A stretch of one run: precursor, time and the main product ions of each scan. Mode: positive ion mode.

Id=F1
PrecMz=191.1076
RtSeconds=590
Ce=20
mass/charge;RelativeIntensity
84.048;796
84.084;999

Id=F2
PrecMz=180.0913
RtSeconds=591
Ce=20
mass/charge;RelativeIntensity
69.037;216
73.032;97
85.032;546
90.058;999
91.058;116
97.032;120
99.047;103
117.059;101
123.048;100
127.043;155
136.080;203
145.055;89

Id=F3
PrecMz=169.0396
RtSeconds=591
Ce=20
mass/charge;RelativeIntensity
70.042;97
83.064;163
95.064;106
96.022;267
96.071;197
98.038;93
109.080;206
124.091;999
126.034;159
141.045;250
152.014;144
169.040;539

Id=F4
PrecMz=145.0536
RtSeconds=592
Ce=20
mass/charge;RelativeIntensity
69.036;365
85.031;999
87.047;341
97.031;466

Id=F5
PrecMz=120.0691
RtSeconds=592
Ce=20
mass/charge;RelativeIntensity
74.063;999
118.090;594

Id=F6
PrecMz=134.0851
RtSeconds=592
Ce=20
mass/charge;RelativeIntensity
68.052;450
70.068;905
71.052;782
86.063;999
87.066;198
88.079;374
90.058;121
132.069;194

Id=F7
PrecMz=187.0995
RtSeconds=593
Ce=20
mass/charge;RelativeIntensity
84.084;999
129.106;392

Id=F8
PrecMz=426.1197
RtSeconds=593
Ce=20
mass/charge;RelativeIntensity
90.058;999
91.061;60

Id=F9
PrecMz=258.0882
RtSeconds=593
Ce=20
mass/charge;RelativeIntensity
90.057;999
127.054;604

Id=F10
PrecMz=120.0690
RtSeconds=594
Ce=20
mass/charge;RelativeIntensity
74.063;999
102.058;174
103.043;58
118.090;106

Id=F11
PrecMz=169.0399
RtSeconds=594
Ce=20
mass/charge;RelativeIntensity
69.011;83
70.043;176
83.064;41
95.063;31
96.022;252
96.072;69
97.079;39
98.039;127
109.079;69
124.018;67
124.091;329
125.093;28
126.033;195
141.045;324
151.032;24
152.013;263
169.040;999

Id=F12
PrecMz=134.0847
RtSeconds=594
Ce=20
mass/charge;RelativeIntensity
68.053;126
70.068;999
71.052;772
86.063;297
87.067;47
88.079;352
132.069;83

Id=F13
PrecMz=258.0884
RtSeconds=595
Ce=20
mass/charge;RelativeIntensity
81.047;279
90.058;877
127.054;999

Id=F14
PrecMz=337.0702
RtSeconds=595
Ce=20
mass/charge;RelativeIntensity
126.036;13
134.086;17
141.045;12
152.014;14
169.040;999
170.043;52

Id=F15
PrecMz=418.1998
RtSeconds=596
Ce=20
mass/charge;RelativeIntensity
72.084;389
118.090;329
400.188;254
418.202;999

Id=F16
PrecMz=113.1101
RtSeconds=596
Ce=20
mass/charge;RelativeIntensity
70.067;806
113.112;999

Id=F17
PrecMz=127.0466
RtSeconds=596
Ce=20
mass/charge;RelativeIntensity
83.063;999
84.084;67

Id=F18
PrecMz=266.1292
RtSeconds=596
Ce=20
mass/charge;RelativeIntensity
90.058;999
132.081;726
248.118;324
264.124;367

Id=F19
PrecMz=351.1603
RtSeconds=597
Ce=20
mass/charge;RelativeIntensity
85.032;135
169.040;999
170.044;86
171.069;43

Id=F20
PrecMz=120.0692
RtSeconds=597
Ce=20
mass/charge;RelativeIntensity
74.063;999
75.066;68
84.047;76
102.059;105
103.057;11
118.090;29
120.070;34

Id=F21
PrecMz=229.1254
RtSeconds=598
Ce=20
mass/charge;RelativeIntensity
70.068;999
132.070;139
141.045;102
169.041;373
229.123;170

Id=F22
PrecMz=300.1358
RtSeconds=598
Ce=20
mass/charge;RelativeIntensity
74.063;249
102.058;203
120.069;999
121.072;47

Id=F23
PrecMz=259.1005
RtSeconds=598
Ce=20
mass/charge;RelativeIntensity
81.047;314
127.054;999
128.058;148

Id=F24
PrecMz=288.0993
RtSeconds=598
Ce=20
mass/charge;RelativeIntensity
120.068;999

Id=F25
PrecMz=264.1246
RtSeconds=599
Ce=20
mass/charge;RelativeIntensity
90.058;278
132.081;999
264.126;455

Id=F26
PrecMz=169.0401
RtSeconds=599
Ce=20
mass/charge;RelativeIntensity
69.011;81
70.043;231
81.049;37
83.064;81
95.063;230
96.023;298
96.072;88
97.079;44
98.038;176
109.080;88
123.033;40
124.018;57
124.091;863
125.075;55
125.093;65
126.034;203
141.045;427
152.013;287
169.041;999

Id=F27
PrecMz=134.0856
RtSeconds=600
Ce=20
mass/charge;RelativeIntensity
70.068;999
71.052;714
86.063;275
88.079;330

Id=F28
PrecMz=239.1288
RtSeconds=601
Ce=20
mass/charge;RelativeIntensity
74.063;437
102.058;258
120.070;999
121.073;68

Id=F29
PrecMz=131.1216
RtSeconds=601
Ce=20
mass/charge;RelativeIntensity
68.052;561
70.068;999
71.052;807
72.084;415
83.063;729
84.048;425
86.063;704
114.097;626

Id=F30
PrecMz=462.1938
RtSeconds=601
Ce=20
mass/charge;RelativeIntensity
120.069;999

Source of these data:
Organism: Homo sapiens
MS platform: Bruker Impact II QqTOF
Sample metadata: material: serum; method: HILIC; SeQuant ZIC-pHILIC Column; Bruker Impact II QqTOF; clinical group: decompensated NAFLD-related cirrhosis; chromatography: HILIC; SeQuant ZIC-pHILIC Column
Title: Cirrhosis-related metabolomics study
